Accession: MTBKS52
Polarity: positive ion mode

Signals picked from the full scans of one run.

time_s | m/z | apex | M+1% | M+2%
4 | 145.937 | 2.6e1 | - | -
7 | 159.968 | 1.0e1 | - | -
8 | 128.954 | 4.4e1 | - | -
9 | 186.957 | 2.5e1 | - | -
12 | 117.936 | 2.4e1 | - | -
12 | 107.954 | 1.0e1 | - | -
13 | 303.866 | 1.1e1 | - | -
14 | 142.963 | 1.5e1 | - | -
16 | 139.970 | 1.4e1 | - | -
18 | 158.002 | 1.9e1 | - | -
19 | 143.963 | 2.2e1 | - | -
20 | 128.955 | 3.8e1 | - | -
20 | 186.953 | 2.8e1 | - | -
20 | 145.930 | 2.1e1 | - | -
22 | 102.017 | 1.4e1 | - | -
22 | 117.938 | 2.2e1 | - | -
22 | 186.959 | 1.9e1 | - | -
23 | 112.964 | 1.5e1 | - | -
25 | 142.964 | 1.3e1 | - | -
27 | 143.962 | 2.3e1 | - | -
28 | 117.941 | 2.3e1 | - | -
28 | 102.019 | 1.0e1 | - | -
29 | 118.949 | 1.5e1 | - | -
30 | 143.960 | 3.3e1 | - | -
31 | 114.977 | 1.3e1 | - | -
32 | 135.951 | 1.3e1 | - | -
32 | 114.971 | 1.2e1 | - | -
33 | 158.006 | 2.0e1 | - | -
33 | 118.943 | 1.4e1 | - | -
33 | 112.965 | 1.1e1 | - | -
34 | 128.956 | 3.9e1 | - | -
34 | 186.956 | 2.5e1 | - | -
34 | 135.947 | 1.2e1 | - | -
35 | 142.964 | 1.1e1 | - | -
36 | 139.967 | 9.2e0 | - | -
38 | 182.966 | 1.1e1 | - | -
39 | 145.930 | 1.9e1 | - | -
39 | 154.968 | 1.2e1 | - | -
41 | 146.168 | 5.5e1 | - | -
41 | 112.118 | 9.1e0 | - | -
42 | 133.000 | 3.9e1 | - | -
42 | 153.035 | 2.9e1 | - | -
42 | 330.839 | 2.1e1 | - | -
42 | 102.030 | 1.2e1 | - | -
43 | 756.778 | 6.5e1 | - | -
43 | 496.875 | 6.4e1 | - | -
43 | 443.848 | 5.9e1 | - | -
43 | 445.810 | 5.7e1 | - | -
43 | 584.855 | 5.2e1 | - | -
43 | 871.749 | 4.7e1 | - | -
43 | 446.807 | 4.6e1 | - | -
43 | 123.045 | 4.3e1 | - | -
43 | 675.772 | 4.3e1 | - | -
43 | 327.880 | 4.2e1 | - | -
43 | 185.957 | 4.1e1 | - | -
43 | 241.997 | 3.5e1 | - | -
43 | 927.760 | 2.5e1 | - | -
43 | 513.790 | 2.4e1 | - | -
43 | 570.809 | 2.4e1 | - | -
43 | 468.881 | 2.3e1 | - | -
43 | 558.808 | 5.4e1 | - | -
43 | 451.882 | 5.0e1 | - | -
43 | 753.786 | 4.8e1 | - | -
43 | 786.742 | 4.4e1 | - | -
43 | 483.826 | 4.3e1 | - | -
43 | 152.040 | 3.9e1 | - | -
43 | 297.931 | 3.7e1 | - | -
43 | 783.759 | 3.6e1 | - | -
43 | 500.861 | 3.4e1 | - | -
43 | 186.958 | 3.2e1 | - | -
43 | 683.779 | 3.1e1 | - | -
43 | 984.709 | 3.0e1 | - | -
43 | 599.772 | 2.5e1 | - | -
43 | 843.747 | 2.4e1 | - | -
43 | 263.920 | 2.4e1 | - | -
43 | 957.712 | 2.3e1 | - | -
43 | 1013.685 | 2.2e1 | - | -
43 | 941.701 | 2.0e1 | - | -
43 | 617.810 | 1.9e1 | - | -
43 | 838.752 | 1.9e1 | - | -
43 | 885.241 | 1.8e1 | - | -
43 | 817.723 | 1.4e1 | - | -
44 | 256.932 | 6.7e1 | - | -
44 | 442.857 | 6.0e1 | - | -
44 | 110.320 | 5.2e1 | - | -
44 | 870.763 | 5.0e1 | - | -
44 | 758.775 | 4.4e1 | - | -
44 | 585.854 | 3.9e1 | - | -
44 | 899.724 | 3.2e1 | - | -
44 | 222.901 | 2.9e1 | - | -
44 | 110.266 | 2.7e1 | - | -
44 | 218.978 | 1.5e1 | - | -
44 | 988.682 | 1.4e1 | - | -
44 | 482.825 | 5.6e1 | - | -
44 | 100.030 | 5.6e1 | - | -
44 | 105.008 | 3.8e1 | - | -
44 | 117.950 | 3.6e1 | - | -
44 | 113.972 | 3.1e1 | - | -
50 | 430.760 | 6.3e1 | - | -
51 | 176.889 | 2.5e1 | - | -
52 | 247.047 | 4.2e1 | - | -
52 | 118.090 | 3.7e1 | - | -
55 | 111.048 | 4.4e1 | - | -
56 | 432.151 | 5.3e1 | - | -
56 | 459.179 | 3.5e1 | - | -
56 | 115.042 | 3.1e1 | - | -
56 | 885.175 | 6.4e1 | - | -
56 | 134.049 | 5.9e1 | - | -
56 | 1227.268 | 4.9e1 | - | -
56 | 109.033 | 3.7e1 | - | -
57 | 163.059 | 5.9e1 | - | -
57 | 134.047 | 5.7e1 | - | -
57 | 558.050 | 5.5e1 | - | -
57 | 525.631 | 5.1e1 | - | -
57 | 265.012 | 5.0e1 | - | -
57 | 448.140 | 5.0e1 | - | -
57 | 120.069 | 1.7e1 | - | -
57 | 613.119 | 4.4e1 | - | -
58 | 805.123 | 6.6e1 | - | -
58 | 806.116 | 5.2e1 | - | -
58 | 138.058 | 4.3e1 | - | -
58 | 799.060 | 4.3e1 | - | -
58 | 1239.112 | 3.5e1 | - | -
58 | 157.014 | 3.1e1 | - | -
59 | 843.083 | 4.7e1 | - | -
59 | 219.022 | 2.3e1 | - | -
59 | 911.963 | 1.5e1 | - | -
59 | 537.048 | 2.6e1 | - | -
59 | 839.070 | 1.1e1 | - | -
60 | 860.054 | 2.6e1 | - | -
60 | 210.937 | 2.2e1 | - | -
60 | 565.005 | 2.2e1 | - | -
60 | 349.054 | 1.3e1 | - | -
61 | 298.979 | 9.9e0 | - | -
62 | 494.986 | 4.5e1 | - | -
62 | 280.944 | 3.3e1 | - | -
62 | 607.044 | 1.8e1 | - | -
62 | 806.100 | 1.5e1 | - | -
62 | 414.016 | 1.3e1 | - | -
63 | 738.081 | 2.8e1 | - | -
63 | 143.033 | 1.5e1 | - | -
63 | 227.012 | 4.4e1 | - | -
63 | 275.979 | 3.4e1 | - | -
63 | 463.034 | 3.2e1 | - | -
63 | 493.988 | 2.7e1 | - | -
63 | 576.065 | 2.0e1 | - | -
63 | 113.969 | 1.9e1 | - | -
64 | 169.014 | 4.8e1 | - | -
64 | 125.026 | 1.5e1 | - | -
65 | 169.010 | 4.1e1 | - | -
65 | 396.012 | 3.5e1 | - | -
65 | 391.948 | 1.4e1 | - | -
66 | 277.021 | 5.0e1 | - | -
66 | 523.955 | 9.1e0 | - | -
66 | 147.080 | 2.4e1 | - | -
66 | 134.052 | 2.4e1 | - | -
67 | 348.066 | 1.8e1 | - | -
67 | 499.086 | 1.4e1 | - | -
67 | 139.040 | 1.5e1 | - | -
67 | 145.050 | 1.2e1 | - | -
68 | 247.038 | 6.2e1 | - | -
68 | 322.960 | 2.5e1 | - | -
68 | 205.952 | 2.4e1 | - | -
68 | 384.082 | 9.9e0 | - | -
68 | 177.957 | 9.1e0 | - | -
68 | 321.944 | 2.3e1 | - | -
68 | 516.972 | 2.3e1 | - | -
68 | 113.973 | 1.7e1 | - | -
68 | 115.047 | 1.5e1 | - | -
69 | 277.960 | 5.6e1 | - | -
69 | 189.038 | 1.7e1 | - | -
69 | 105.117 | 1.1e1 | - | -
70 | 334.959 | 1.7e1 | - | -
71 | 139.044 | 2.6e1 | - | -
71 | 129.017 | 1.2e1 | - | -
72 | 396.021 | 3.7e1 | - | -
72 | 101.029 | 1.1e1 | - | -
73 | 147.078 | 2.8e1 | - | -
74 | 383.060 | 4.6e1 | - | -
75 | 247.038 | 4.8e1 | - | -
75 | 128.036 | 1.0e1 | - | -
76 | 141.961 | 2.6e1 | - | -
77 | 396.012 | 2.1e1 | - | -
77 | 245.113 | 1.5e1 | - | -
78 | 143.034 | 1.7e1 | - | -
78 | 169.991 | 1.4e1 | - | -
78 | 397.023 | 1.1e1 | - | -
79 | 152.061 | 6.5e1 | - | -
79 | 460.178 | 4.4e1 | - | -
79 | 138.057 | 1.5e1 | - | -
79 | 136.067 | 6.1e1 | - | -
79 | 308.083 | 4.8e1 | - | -
79 | 337.083 | 2.3e1 | - | -
79 | 101.028 | 2.0e1 | - | -
79 | 145.964 | 1.6e1 | - | -
79 | 273.985 | 1.5e1 | - | -
79 | 346.962 | 1.2e1 | - | -
80 | 130.090 | 3.8e1 | - | -
80 | 115.044 | 1.8e1 | - | -
80 | 158.967 | 1.6e1 | - | -
80 | 175.112 | 2.3e1 | - | -
81 | 124.044 | 3.7e1 | - | -
81 | 128.956 | 1.9e1 | - | -
82 | 277.025 | 4.2e1 | - | -
82 | 141.961 | 2.8e1 | - | -
82 | 130.054 | 1.9e1 | - | -
82 | 127.042 | 1.9e1 | - | -
83 | 191.023 | 1.2e1 | - | -
84 | 424.989 | 1.7e1 | - | -
84 | 130.973 | 1.3e1 | - | -
84 | 419.941 | 4.9e1 | - | -
84 | 589.037 | 1.8e1 | - | -
84 | 102.058 | 1.1e1 | - | -
85 | 287.968 | 1.7e1 | - | -
85 | 314.957 | 1.6e1 | - | -
85 | 406.980 | 1.6e1 | - | -
85 | 191.015 | 2.0e1 | - | -
85 | 314.961 | 1.4e1 | - | -
86 | 104.059 | 5.0e1 | - | -
86 | 465.953 | 2.4e1 | - | -
86 | 269.968 | 2.4e1 | - | -
86 | 118.088 | 1.4e1 | - | -
87 | 286.965 | 1.5e1 | - | -
87 | 130.968 | 1.7e1 | - | -
88 | 170.021 | 1.7e1 | - | -
88 | 320.140 | 1.1e1 | - | -
89 | 125.029 | 4.7e1 | - | -
89 | 589.045 | 2.3e1 | - | -
89 | 243.983 | 1.8e1 | - | -
89 | 450.962 | 4.1e1 | - | -
89 | 123.012 | 1.9e1 | - | -
89 | 431.018 | 1.6e1 | - | -
89 | 407.989 | 1.1e1 | - | -
90 | 113.028 | 6.2e1 | - | -
90 | 143.038 | 5.7e1 | - | -
90 | 228.039 | 2.8e1 | - | -
90 | 289.965 | 1.3e1 | - | -
90 | 116.076 | 1.0e1 | - | -
90 | 222.057 | 4.5e1 | - | -
90 | 141.021 | 4.4e1 | - | -
90 | 148.060 | 2.3e1 | - | -
90 | 118.092 | 1.3e1 | - | -
90 | 445.944 | 1.3e1 | - | -
90 | 307.072 | 1.2e1 | - | -
91 | 263.951 | 3.2e1 | - | -
91 | 394.966 | 2.9e1 | - | -
91 | 247.122 | 2.8e1 | - | -
91 | 544.045 | 1.5e1 | - | -
92 | 442.959 | 2.7e1 | - | -
92 | 422.987 | 1.4e1 | - | -
92 | 175.023 | 4.3e1 | - | -
92 | 277.026 | 3.0e1 | - | -
92 | 683.865 | 1.9e1 | - | -
92 | 454.974 | 1.0e1 | - | -
93 | 157.014 | 5.4e1 | - | -
93 | 439.976 | 4.0e1 | - | -
93 | 147.033 | 3.1e1 | - | -
93 | 407.010 | 2.5e1 | - | -
93 | 409.994 | 1.3e1 | - | -
93 | 193.035 | 1.3e1 | - | -
93 | 111.013 | 6.3e1 | - | -
93 | 230.984 | 6.0e1 | - | -
93 | 440.963 | 5.4e1 | - | -
93 | 123.046 | 4.0e1 | - | -
93 | 287.964 | 3.0e1 | - | -
94 | 187.107 | 1.7e1 | - | -
95 | 165.055 | 6.1e1 | - | -
95 | 188.088 | 1.3e1 | - | -
96 | 141.966 | 4.1e1 | - | -
96 | 158.961 | 3.4e1 | - | -
96 | 256.130 | 1.4e1 | - | -
96 | 406.128 | 2.4e1 | - | -
98 | 188.095 | 1.7e1 | - | -
99 | 143.039 | 1.2e1 | - | -
100 | 256.957 | 1.2e1 | - | -
100 | 228.967 | 3.5e1 | - | -
100 | 139.008 | 2.3e1 | - | -
101 | 166.068 | 2.9e1 | - | -
101 | 111.017 | 1.1e1 | - | -
101 | 275.979 | 1.1e1 | - | -
102 | 674.157 | 1.0e1 | - | -
103 | 348.055 | 2.6e1 | - | -
103 | 256.125 | 2.7e1 | - | -
103 | 114.976 | 1.0e1 | - | -
104 | 141.961 | 5.4e1 | - | -
104 | 143.036 | 1.7e1 | - | -
104 | 246.143 | 1.5e1 | - | -
105 | 277.962 | 1.1e1 | - | -
106 | 170.084 | 3.5e1 | - | -
106 | 167.059 | 1.2e1 | - | -
106 | 814.203 | 1.3e1 | - | -
107 | 121.068 | 4.9e1 | - | -
107 | 292.125 | 3.1e1 | - | -
107 | 364.045 | 1.7e1 | - | -
108 | 556.109 | 1.9e1 | - | -
108 | 130.013 | 1.3e1 | - | -
108 | 130.971 | 2.6e1 | - | -
109 | 688.062 | 1.7e1 | - | -
110 | 128.955 | 2.5e1 | - | -
111 | 524.171 | 2.8e1 | - | -
112 | 355.064 | 5.3e1 | - | -
112 | 666.030 | 4.5e1 | - | -
112 | 213.121 | 1.6e1 | - | -
112 | 145.973 | 1.1e1 | - | -
113 | 298.559 | 2.4e1 | - | -
113 | 275.558 | 2.3e1 | - | -
113 | 276.049 | 1.2e1 | - | -
113 | 131.040 | 9.6e0 | - | -
113 | 119.053 | 6.6e1 | - | -
113 | 219.130 | 5.2e1 | - | -
113 | 189.956 | 3.1e1 | - | -
113 | 535.154 | 1.7e1 | - | -
114 | 159.028 | 2.3e1 | - | -
114 | 449.189 | 1.5e1 | - | -
114 | 218.957 | 1.1e1 | - | -
114 | 259.038 | 3.8e1 | - | -
114 | 145.011 | 2.7e1 | - | -
114 | 290.125 | 2.0e1 | - | -
114 | 104.111 | 1.3e1 | - | -
115 | 241.150 | 6.4e1 | - | -
115 | 189.121 | 3.8e1 | - | -
115 | 159.033 | 3.2e1 | - | -
115 | 143.118 | 1.3e1 | - | -
116 | 170.046 | 5.6e1 | - | -
116 | 169.016 | 5.0e1 | - | -
116 | 130.972 | 2.6e1 | - | -
116 | 145.018 | 2.1e1 | - | -
116 | 142.054 | 1.8e1 | - | -
116 | 118.086 | 1.0e1 | - | -
116 | 205.029 | 6.3e1 | - | -
116 | 169.012 | 5.5e1 | - | -
116 | 188.056 | 1.7e1 | - | -
117 | 462.234 | 3.1e1 | - | -
118 | 241.151 | 5.3e1 | - | -
119 | 141.965 | 4.2e1 | - | -
120 | 311.111 | 2.9e1 | - | -
121 | 307.072 | 2.5e1 | - | -
121 | 613.113 | 1.4e1 | - | -
121 | 233.145 | 6.3e1 | - | -
121 | 116.076 | 4.4e1 | - | -
122 | 288.193 | 3.2e1 | - | -
122 | 193.126 | 2.3e1 | - | -
122 | 187.106 | 1.0e1 | - | -
123 | 448.178 | 1.3e1 | - | -
124 | 136.072 | 2.0e1 | - | -
125 | 102.020 | 1.3e1 | - | -
125 | 239.096 | 3.7e1 | - | -
126 | 128.956 | 3.9e1 | - | -
126 | 186.950 | 1.3e1 | - | -
126 | 261.138 | 6.2e1 | - | -
126 | 241.153 | 3.9e1 | - | -
127 | 141.961 | 5.4e1 | - | -
127 | 347.108 | 3.8e1 | - | -
127 | 184.060 | 3.6e1 | - | -
127 | 316.138 | 1.5e1 | - | -
127 | 166.085 | 1.4e1 | - | -
127 | 117.940 | 9.4e0 | - | -
129 | 464.051 | 1.3e1 | - | -
129 | 322.075 | 1.1e1 | - | -
129 | 158.965 | 6.2e1 | - | -
129 | 203.138 | 3.9e1 | - | -
129 | 378.713 | 1.6e1 | - | -
130 | 338.061 | 1.7e1 | - | -
131 | 574.096 | 3.2e1 | - | -
131 | 481.076 | 2.3e1 | - | -
131 | 143.961 | 1.2e1 | - | -
132 | 130.971 | 4.8e1 | - | -
132 | 114.974 | 1.2e1 | - | -
132 | 158.962 | 6.2e1 | - | -
132 | 565.102 | 1.1e1 | - | -
132 | 152.052 | 1.0e1 | - | -
134 | 269.111 | 3.9e1 | - | -
134 | 141.963 | 4.7e1 | - | -
136 | 161.082 | 1.6e1 | - | -
136 | 186.957 | 2.5e1 | - | -
136 | 143.965 | 1.1e1 | - | -
137 | 182.077 | 1.3e1 | - | -
137 | 538.092 | 3.2e1 | - | -
139 | 286.129 | 2.7e1 | - | -
139 | 140.048 | 1.7e1 | - | -
139 | 114.976 | 1.6e1 | - | -
139 | 141.054 | 1.4e1 | - | -
139 | 189.120 | 6.1e1 | - | -
139 | 128.957 | 3.8e1 | - | -
139 | 130.011 | 1.6e1 | - | -
141 | 116.075 | 1.3e1 | - | -
141 | 139.037 | 1.9e1 | - | -
142 | 104.108 | 9.1e0 | - | -
143 | 179.046 | 3.1e1 | - | -
143 | 120.082 | 1.6e1 | - | -
143 | 117.939 | 1.2e1 | - | -
144 | 145.931 | 1.4e1 | - | -
145 | 111.025 | 2.5e1 | - | -
145 | 158.962 | 6.5e1 | - | -
145 | 535.098 | 3.7e1 | - | -
147 | 215.136 | 2.1e1 | - | -
147 | 156.966 | 9.7e0 | - | -
147 | 141.963 | 4.1e1 | - | -
147 | 169.053 | 3.8e1 | - | -
148 | 114.971 | 1.4e1 | - | -
